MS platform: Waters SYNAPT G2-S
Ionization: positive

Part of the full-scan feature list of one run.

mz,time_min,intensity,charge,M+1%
318.129,12.41,2.9e3,-,-
190.098,12.41,2.7e3,-,-
843.425,12.41,2.7e3,-,-
799.187,12.41,2.6e3,-,-
805.399,12.41,2.5e3,-,-
186.106,12.50,4.0e3,-,-
565.136,12.56,6.5e3,-,-
789.186,12.56,2.6e3,-,-
611.182,12.56,1.8e3,-,-
847.390,12.64,3.4e3,-,-
814.170,12.64,3.1e3,-,-
849.805,12.64,2.5e3,-,-
849.267,12.64,2.4e3,-,-
828.410,12.71,3.4e3,-,-
130.086,12.79,5.2e3,-,-
798.594,12.79,4.6e3,-,-
826.937,12.79,4.3e3,-,-
835.233,12.79,3.8e3,-,-
849.556,12.79,2.8e3,-,-
828.090,12.79,2.6e3,-,-
839.358,12.79,2.2e3,-,-
827.422,12.85,4.7e3,-,-
849.303,12.85,4.7e3,3,113
797.171,12.85,4.4e3,-,-
827.098,12.85,4.1e3,-,-
826.076,12.85,2.0e3,-,-
431.234,12.91,5.7e3,-,-
823.380,12.91,2.4e3,-,-
771.261,13.06,4.8e3,-,-
810.110,13.06,3.8e3,-,-
809.738,13.06,3.5e3,-,-
298.096,13.14,7.0e3,-,-
277.139,13.14,5.5e3,-,-
809.856,13.14,3.6e3,-,-
820.429,13.14,3.2e3,-,-
838.410,13.14,2.8e3,-,-
259.128,13.20,5.6e3,-,-
263.160,13.20,5.2e3,-,-
759.213,13.29,4.3e3,-,-
844.165,13.35,3.5e3,-,-
760.229,13.41,4.0e3,-,-
846.403,13.55,4.2e3,-,-
833.693,13.55,3.9e3,-,-
847.845,13.55,3.8e3,-,-
804.192,13.64,5.5e3,-,-
810.785,13.64,3.9e3,-,-
848.792,13.70,7.2e3,-,-
843.045,13.70,6.8e3,-,-
791.899,13.70,5.5e3,3,132
803.672,13.70,4.7e3,3,112
840.051,13.70,4.6e3,-,-
803.703,13.70,4.3e3,-,-
845.149,13.70,4.2e3,-,-
800.194,13.70,4.1e3,-,-
841.694,13.70,4.1e3,-,-
848.939,13.70,3.7e3,-,-
843.558,13.70,3.6e3,3,149
767.258,13.70,3.5e3,-,-
842.545,13.70,3.3e3,-,-
847.557,13.78,6.4e3,-,-
765.689,13.78,6.0e3,-,-
803.942,13.78,6.0e3,-,-
847.456,13.78,5.5e3,-,-
847.707,13.78,5.4e3,-,-
843.692,13.78,5.0e3,-,-
847.305,13.78,4.8e3,-,-
808.388,13.78,4.5e3,-,-
799.327,13.78,4.3e3,-,-
841.766,13.78,4.3e3,-,-
770.777,13.78,4.3e3,-,-
847.947,13.78,4.1e3,-,-
783.052,13.78,3.7e3,-,-
803.246,13.78,3.7e3,-,-
842.600,13.78,3.4e3,-,-
841.403,13.84,7.5e3,1,83
801.149,13.84,7.3e3,-,-
801.429,13.84,7.1e3,-,-
806.004,13.84,6.8e3,-,-
801.240,13.84,6.8e3,3,84
786.189,13.84,6.7e3,-,-
803.821,13.84,6.7e3,-,-
764.863,13.84,6.5e3,-,-
841.458,13.84,6.4e3,1,82
840.667,13.84,6.0e3,1,70
756.126,13.84,6.0e3,-,-
755.876,13.84,5.4e3,-,-
792.070,13.84,5.3e3,3,90
838.652,13.84,5.3e3,-,-
801.000,13.84,5.1e3,3,107
838.405,13.84,4.9e3,-,-
847.404,13.84,4.7e3,-,-
840.908,13.84,4.6e3,3,167
808.132,13.84,4.5e3,-,-
843.308,13.84,4.2e3,-,-
847.659,13.84,4.0e3,-,-
849.408,13.84,3.9e3,-,-
816.994,13.84,3.5e3,-,-
783.374,13.91,6.8e3,-,-
803.870,13.91,6.0e3,-,-
839.051,13.91,5.9e3,-,-
764.948,13.91,5.6e3,-,-
766.883,13.91,5.2e3,-,-
844.400,13.91,4.5e3,-,-
842.898,13.91,4.3e3,-,-
770.410,13.91,4.1e3,-,-
810.391,13.91,3.3e3,2,139
809.097,13.99,6.8e3,-,-
810.048,13.99,5.6e3,-,-
841.099,14.13,4.7e3,-,-
800.427,14.19,5.7e3,-,-
836.404,14.19,4.3e3,-,-
799.488,14.19,4.1e3,-,-
848.435,14.19,4.1e3,-,-
840.398,14.19,3.7e3,-,-
818.200,14.19,3.1e3,-,-
762.271,14.28,7.4e3,-,-
814.334,14.28,7.1e3,-,-
763.576,14.28,5.7e3,-,-
803.906,14.28,4.2e3,-,-
802.988,14.28,3.4e3,-,-
821.773,14.28,2.7e3,-,-
839.246,14.34,5.3e3,2,79
803.606,14.34,4.9e3,-,-
762.256,14.34,4.0e3,-,-
731.047,14.34,4.0e3,-,-
814.281,14.34,3.8e3,3,97
799.540,14.34,3.7e3,-,-
660.912,14.40,6.3e3,-,-
809.195,14.40,5.0e3,-,-
811.483,14.40,4.2e3,-,-
834.409,14.40,3.4e3,-,-
832.419,14.40,3.3e3,-,-
770.393,14.48,4.5e3,-,-
827.426,14.48,4.4e3,-,-
822.188,14.48,3.4e3,-,-
822.583,14.54,4.9e3,-,-
841.059,14.54,3.2e3,-,-
830.421,14.54,3.2e3,-,-
816.759,14.54,2.7e3,-,-
848.414,14.63,4.7e3,-,-
843.057,14.63,3.6e3,-,-
830.443,14.63,3.1e3,-,-
825.430,14.69,2.9e3,-,-
797.574,14.69,2.8e3,-,-
172.108,14.77,6.1e3,-,-
840.704,14.77,4.3e3,-,-
818.928,14.77,3.8e3,-,-
814.480,14.77,3.6e3,-,-
830.190,14.77,3.4e3,-,-
819.909,14.77,3.1e3,-,-
291.154,14.83,7.0e3,-,-
331.147,14.83,4.3e3,-,-
762.382,14.83,4.2e3,-,-
128.071,14.83,3.2e3,-,-
846.789,14.83,2.7e3,-,-
762.068,14.89,3.7e3,-,-
826.021,14.89,3.4e3,-,-
764.030,14.89,3.2e3,-,-
761.901,15.04,3.7e3,-,-
781.411,15.04,3.6e3,-,-
360.185,15.12,6.0e3,-,-
829.423,15.12,5.9e3,-,-
819.423,15.12,2.3e3,-,-
162.113,15.18,2.6e3,-,-
613.157,15.27,5.2e3,-,-
205.155,15.27,4.4e3,-,-
412.248,15.27,2.4e3,-,-
385.724,15.27,2.0e3,-,-
297.144,15.27,1.4e3,-,-
348.070,15.27,1.2e3,-,-
476.276,15.33,2.2e3,-,-
330.166,15.33,2.1e3,-,-
484.116,15.33,1.2e3,-,-
442.755,15.39,1.5e3,-,-
307.043,15.39,1.1e3,-,-
519.175,15.39,8.9e2,-,-
445.264,15.39,7.1e2,-,-
447.136,15.47,1.5e3,-,-
665.154,15.47,1.1e3,-,-
252.170,15.47,1.0e3,-,-
150.113,15.47,1.0e3,-,-
840.632,15.47,8.3e2,-,-
290.161,15.47,7.5e2,-,-
785.600,15.53,1.5e3,-,-
510.799,15.53,1.3e3,-,-
733.569,15.53,9.1e2,-,-
344.014,15.53,7.5e2,-,-
487.502,15.53,7.3e2,-,-
503.106,15.61,5.5e3,-,-
761.603,15.61,3.4e3,-,-
489.054,15.61,2.6e3,-,-
799.618,15.61,2.3e3,1,42
209.009,15.61,2.2e3,-,-
505.104,15.61,1.9e3,-,-
773.603,15.61,1.4e3,-,-
208.033,15.61,1.2e3,-,-
814.620,15.61,9.9e2,-,-
459.472,15.61,9.3e2,-,-
284.049,15.61,7.7e2,-,-
833.655,15.61,7.5e2,-,-
382.254,15.61,7.0e2,-,-
763.605,15.61,5.5e2,-,-
192.888,15.61,5.4e2,-,-
827.650,15.67,7.0e3,1,61
801.635,15.67,6.7e3,1,55
787.616,15.67,4.9e3,1,48
775.619,15.67,4.7e3,1,36
839.649,15.67,4.7e3,1,55
813.642,15.67,4.5e3,1,72
792.703,15.67,1.4e3,-,-
825.631,15.67,1.3e3,1,44
375.223,15.67,1.2e3,-,-
799.673,15.67,1.1e3,-,-
328.963,15.67,1.1e3,-,-
269.979,15.67,6.9e2,-,-
290.174,15.67,6.7e2,-,-
372.065,15.67,6.5e2,-,-
838.222,15.67,5.2e2,-,-
224.063,15.67,4.9e2,-,-
768.707,15.75,2.5e3,1,54
775.611,15.75,2.1e3,-,-
806.720,15.75,2.0e3,-,-
445.118,15.75,1.5e3,-,-
265.020,15.75,1.1e3,-,-
766.686,15.75,8.4e2,-,-
547.470,15.75,7.2e2,-,-
774.653,15.75,6.5e2,-,-
820.735,15.81,4.6e3,1,56
808.736,15.81,4.5e3,1,56
782.720,15.81,4.2e3,1,47
794.723,15.81,3.9e3,1,34
267.999,15.81,1.6e3,-,-
825.692,15.81,1.6e3,-,-
509.454,15.81,1.2e3,-,-
535.469,15.81,1.1e3,-,-
291.994,15.81,9.5e2,-,-
521.455,15.81,9.1e2,-,-
599.502,15.81,8.1e2,-,-
308.025,15.81,8.1e2,-,-
194.886,15.81,5.4e2,-,-
832.728,15.81,4.9e2,-,-
822.750,15.87,6.9e3,1,60
207.032,15.87,6.0e3,-,-
266.999,15.87,5.0e3,-,-
221.084,15.87,4.2e3,1,24
834.750,15.87,3.4e3,1,74
549.485,15.87,3.2e3,1,39
268.978,15.87,2.7e3,-,-
504.106,15.87,2.5e3,-,-
400.983,15.87,1.8e3,-,-
613.168,15.87,1.7e3,-,-
846.750,15.87,1.7e3,-,-
827.709,15.87,1.6e3,-,-
371.064,15.87,1.6e3,-,-
613.153,15.87,1.6e3,-,-
780.702,15.87,1.5e3,-,-
601.515,15.87,1.5e3,-,-
837.757,15.87,1.1e3,-,-
668.621,15.87,9.8e2,-,-
802.693,15.87,9.7e2,-,-
268.997,15.87,9.6e2,-,-
490.054,15.87,9.1e2,-,-
401.984,15.87,8.6e2,-,-
357.012,15.87,7.8e2,-,-
223.027,15.87,6.0e2,-,-
195.121,15.87,5.0e2,-,-
848.766,15.95,7.1e3,1,56
796.735,15.95,6.0e3,1,52
836.766,15.95,4.7e3,1,56
537.486,15.95,4.0e3,1,37
326.965,15.95,4.0e3,1,30
523.470,15.95,3.4e3,1,53
209.166,15.95,2.6e3,-,-
603.530,15.95,2.3e3,1,61
223.064,15.95,2.2e3,-,-
563.502,15.95,1.6e3,-,-
371.101,15.95,1.3e3,-,-
823.742,15.95,1.3e3,-,-
841.722,15.95,9.8e2,1,78
475.002,15.95,9.2e2,-,-
369.350,15.95,9.1e2,-,-
445.082,15.95,8.4e2,-,-
282.994,15.95,6.7e2,-,-
465.339,15.95,5.6e2,-,-
298.048,15.95,5.3e2,-,-
284.294,15.95,5.2e2,-,-
290.015,15.95,5.0e2,-,-
357.067,16.01,6.5e3,1,25
551.501,16.01,5.7e3,1,42
810.750,16.01,5.6e3,1,56
577.516,16.01,4.1e3,1,46
209.011,16.01,1.9e3,-,-
575.498,16.01,1.5e3,-,-
577.124,16.01,1.1e3,-,-
815.715,16.01,9.4e2,-,-
506.103,16.01,6.8e2,-,-
313.273,16.01,6.5e2,-,-
563.071,16.01,6.0e2,-,-
495.262,16.01,5.6e2,-,-
238.080,16.01,5.5e2,-,-
281.185,16.01,5.1e2,-,-
373.062,16.01,4.6e2,-,-
579.532,16.09,2.0e3,1,44
324.987,16.09,1.9e3,1,34
603.537,16.09,1.6e3,-,-
668.613,16.09,1.6e3,1,51
829.724,16.09,1.5e3,1,66
120.982,16.09,8.3e2,-,-
191.002,16.09,8.3e2,-,-
192.980,16.09,8.1e2,-,-
248.059,16.09,7.5e2,-,-
429.239,16.09,6.3e2,-,-
759.657,16.09,5.3e2,-,-
838.781,16.15,4.8e3,1,39
565.516,16.15,2.3e3,1,30
689.202,16.15,1.2e3,-,-
605.546,16.15,1.0e3,-,-
209.030,16.15,9.1e2,-,-
179.035,16.15,8.1e2,-,-
122.981,16.15,5.0e2,-,-
839.782,16.23,2.0e3,-,-
523.599,16.23,6.5e2,-,-
457.270,16.23,6.3e2,-,-
765.668,16.23,6.3e2,-,-
209.915,16.23,5.6e2,-,-
149.060,16.23,4.6e2,-,-
570.595,16.23,4.3e2,-,-
664.464,16.29,1.2e3,-,-
842.677,16.29,8.7e2,-,-
835.592,16.29,8.2e2,-,-
849.760,16.29,7.3e2,-,-
307.043,16.29,5.1e2,-,-
223.083,16.29,4.8e2,-,-
696.645,16.35,1.1e3,-,-
409.275,16.35,8.4e2,-,-
731.530,16.35,5.6e2,-,-
816.631,16.35,4.8e2,-,-
409.281,16.43,1.4e3,-,-
297.046,16.43,1.3e3,-,-
789.621,16.43,1.3e3,-,-
237.080,16.43,1.3e3,-,-
309.188,16.43,9.9e2,-,-
794.711,16.43,8.6e2,-,-
357.213,16.43,5.9e2,-,-
584.472,16.43,5.4e2,-,-
277.190,16.43,4.0e2,-,-
512.414,16.49,8.9e2,-,-
693.177,16.49,7.6e2,-,-
465.345,16.49,7.2e2,-,-
665.451,16.49,7.1e2,-,-
439.202,16.49,7.0e2,-,-
496.419,16.49,6.3e2,-,-
761.603,16.49,5.9e2,-,-
252.196,16.49,5.5e2,-,-
154.123,16.49,4.8e2,-,-
147.065,16.49,4.5e2,-,-
775.630,16.49,4.5e2,-,-
731.136,16.49,4.4e2,-,-
519.136,16.57,1.1e3,-,-
745.553,16.57,8.6e2,-,-
491.052,16.57,7.3e2,-,-
207.150,16.57,7.0e2,-,-
409.287,16.57,6.5e2,-,-
202.180,16.57,5.0e2,-,-
570.455,16.57,4.9e2,-,-
539.162,16.63,8.8e2,-,-
764.525,16.63,8.4e2,-,-
221.139,16.63,6.3e2,-,-
795.725,16.63,6.2e2,-,-
195.124,16.63,5.5e2,-,-
468.389,16.63,5.4e2,-,-
551.630,16.71,5.4e3,1,21
824.760,16.71,1.2e3,-,-
813.636,16.71,1.0e3,-,-
354.283,16.71,7.8e2,-,-
437.314,16.71,7.2e2,-,-
238.180,16.71,6.9e2,-,-
839.234,16.71,6.5e2,-,-
689.486,16.71,5.1e2,-,-
711.207,16.71,4.4e2,-,-
799.611,16.71,4.0e2,-,-
840.650,16.71,4.0e2,-,-
786.594,16.77,1.4e3,-,-
750.521,16.77,1.2e3,-,-
760.574,16.77,9.6e2,-,-
600.466,16.77,7.7e2,-,-
747.542,16.77,6.8e2,-,-
607.391,16.77,6.6e2,-,-
195.113,16.77,6.5e2,-,-
236.201,16.77,5.7e2,-,-
540.446,16.77,5.6e2,-,-
524.477,16.77,4.8e2,-,-
109.101,16.77,4.6e2,-,-
388.250,16.77,4.2e2,-,-
751.214,16.83,1.2e3,-,-
815.640,16.83,1.1e3,-,-
603.525,16.83,1.0e3,-,-
186.185,16.83,9.3e2,-,-
822.737,16.83,7.9e2,-,-
732.542,16.83,7.7e2,-,-
